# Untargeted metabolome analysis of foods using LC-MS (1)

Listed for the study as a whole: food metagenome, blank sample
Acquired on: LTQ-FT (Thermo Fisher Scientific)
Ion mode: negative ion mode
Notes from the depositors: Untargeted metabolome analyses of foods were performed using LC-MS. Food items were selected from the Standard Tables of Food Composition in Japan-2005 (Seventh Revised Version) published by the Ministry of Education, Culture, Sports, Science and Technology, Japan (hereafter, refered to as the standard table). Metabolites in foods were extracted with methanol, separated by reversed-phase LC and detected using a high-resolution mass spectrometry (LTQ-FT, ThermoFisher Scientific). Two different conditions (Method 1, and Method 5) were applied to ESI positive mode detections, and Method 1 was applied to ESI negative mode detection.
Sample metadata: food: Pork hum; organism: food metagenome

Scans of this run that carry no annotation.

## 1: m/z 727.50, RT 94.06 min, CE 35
#;mz;Abundance %
1;223.11;8
2;277.52;9
3;279.16;9
4;295.32;100
5;311.32;11
6;329.40;23
7;462.47;21
8;589.51;13
9;607.46;9
10;681.25;69

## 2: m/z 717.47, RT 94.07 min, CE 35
#;mz;Abundance %
1;281.21;21
2;295.20;33
3;380.32;25
4;477.50;41
5;484.85;54
6;561.98;27
7;649.40;22
8;671.61;19
9;681.91;26
10;698.95;100

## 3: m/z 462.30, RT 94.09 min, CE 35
#;mz;Abundance %
1;139.99;8
2;152.89;2
3;196.01;100
4;197.10;8
5;265.30;21
6;266.30;6
7;401.31;76
8;402.34;26
9;419.36;2

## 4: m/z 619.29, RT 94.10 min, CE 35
#;mz;Abundance %
1;205.24;2
2;241.03;23
3;259.28;12
4;285.32;2
5;303.35;100
6;315.16;43
7;439.36;45
8;601.56;2

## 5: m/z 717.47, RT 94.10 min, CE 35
#;mz;Abundance %
1;284.41;17
2;295.37;33
3;311.53;27
4;322.29;23
5;403.11;28
6;462.55;68
7;465.17;31
8;629.02;22
9;659.25;15
10;698.87;100

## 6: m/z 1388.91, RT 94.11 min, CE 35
#;mz;Abundance %
1;1298.99;100

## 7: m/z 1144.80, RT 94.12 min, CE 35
#;mz;Abundance %
1;1086.24;31
2;1100.58;100
3;1126.70;89

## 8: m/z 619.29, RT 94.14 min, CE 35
#;mz;Abundance %
1;222.99;2
2;241.04;23
3;259.33;12
4;303.31;100
5;315.13;36
6;333.04;2
7;439.26;42

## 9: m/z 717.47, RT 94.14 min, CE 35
#;mz;Abundance %
1;269.27;36
2;291.10;23
3;329.40;22
4;368.85;24
5;463.49;28
6;637.80;26
7;658.54;34
8;697.23;100
9;698.34;91
10;699.70;81

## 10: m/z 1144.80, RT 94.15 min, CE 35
#;mz;Abundance %
1;343.35;40
2;921.89;48
3;1013.73;59
4;1083.18;100

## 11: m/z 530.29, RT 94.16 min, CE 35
#;mz;Abundance %
1;305.44;4
2;333.39;14
3;462.45;100

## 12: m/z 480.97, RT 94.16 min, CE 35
#;mz;Abundance %
1;169.01;57
2;213.98;19
3;219.18;21
4;255.32;49
5;281.16;100
6;331.07;65
7;391.23;35
8;409.23;91
9;410.40;16
10;445.26;20

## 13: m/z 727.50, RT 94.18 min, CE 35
#;mz;Abundance %
1;279.23;20
2;281.21;23
3;295.29;95
4;311.25;26
5;431.46;26
6;432.77;15
7;447.37;24
8;681.41;64
9;682.19;100
10;691.48;14

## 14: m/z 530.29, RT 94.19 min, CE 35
#;mz;Abundance %
1;305.39;5
2;333.38;14
3;462.40;100

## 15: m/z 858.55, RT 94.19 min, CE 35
#;mz;Abundance %
1;798.56;100
2;799.51;3

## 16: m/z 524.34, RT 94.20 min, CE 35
#;mz;Abundance %
1;437.46;2
2;464.40;100
3;488.10;3

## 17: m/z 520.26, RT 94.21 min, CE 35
#;mz;Abundance %
1;433.41;2
2;459.33;2
3;462.49;100
4;475.32;2
5;484.18;3
6;501.42;8
7;502.50;4
8;503.42;2

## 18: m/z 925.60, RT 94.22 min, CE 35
#;mz;Abundance %
1;329.31;15
2;462.45;100
3;465.29;33
4;466.68;16
5;543.10;25
6;582.88;13
7;829.18;14
8;861.86;24
9;866.65;19
10;879.77;16

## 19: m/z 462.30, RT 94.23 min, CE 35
#;mz;Abundance %
1;140.05;8
2;196.03;97
3;197.03;33
4;197.99;7
5;265.34;11
6;266.31;22
7;375.30;14
8;401.33;15
9;402.37;100
10;403.42;22

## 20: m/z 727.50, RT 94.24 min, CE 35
#;mz;Abundance %
1;279.36;31
2;295.42;70
3;296.21;37
4;311.37;49
5;415.34;29
6;448.16;29
7;465.39;43
8;681.33;34
9;682.29;100
10;710.35;40

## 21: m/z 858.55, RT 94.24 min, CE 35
#;mz;Abundance %
1;520.30;3
2;798.55;100

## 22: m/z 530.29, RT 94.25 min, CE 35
#;mz;Abundance %
1;305.32;3
2;333.33;16
3;462.39;100

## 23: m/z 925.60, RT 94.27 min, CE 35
#;mz;Abundance %
1;329.44;14
2;462.38;100
3;465.50;11
4;466.44;29
5;744.75;13
6;763.55;13
7;865.44;28
8;866.46;38
9;867.70;14
10;907.98;21

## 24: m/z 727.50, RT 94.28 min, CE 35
#;mz;Abundance %
1;295.27;100
2;311.35;16
3;431.14;24
4;447.27;21
5;590.50;18
6;608.58;14
7;681.26;77
8;682.23;61
9;692.32;18
10;710.63;17

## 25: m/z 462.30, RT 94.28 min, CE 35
#;mz;Abundance %
1;195.98;100
2;197.02;38
3;198.09;15
4;266.35;22
5;375.36;36
6;401.31;14
7;402.31;79
8;403.46;46
9;420.31;12
10;448.44;11

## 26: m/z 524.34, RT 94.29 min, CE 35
#;mz;Abundance %
1;437.41;4
2;464.47;100
3;486.10;3
4;488.06;7

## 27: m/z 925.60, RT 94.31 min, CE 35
#;mz;Abundance %
1;329.39;47
2;343.29;33
3;462.38;100
4;465.43;55
5;513.44;48
6;548.29;33
7;763.77;34
8;781.21;59
9;865.55;67
10;907.49;53

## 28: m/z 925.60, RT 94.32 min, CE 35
#;mz;Abundance %
1;330.36;6
2;462.53;7
3;463.71;10
4;466.22;9
5;543.90;13
6;743.10;8
7;854.95;6
8;858.55;5
9;867.61;100
10;876.23;5

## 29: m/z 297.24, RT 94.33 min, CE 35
#;mz;Abundance %
1;183.04;6
2;223.23;23
3;225.34;8
4;233.24;2
5;251.34;11
6;252.69;4
7;253.36;24
8;259.53;4
9;261.92;5
10;279.21;100

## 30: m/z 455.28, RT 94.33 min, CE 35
#;mz;Abundance %
1;200.84;100
2;201.78;30
3;202.85;63
4;255.22;29
5;419.23;80
6;420.34;25
7;437.14;17
8;439.14;16
9;440.40;45
10;441.27;16
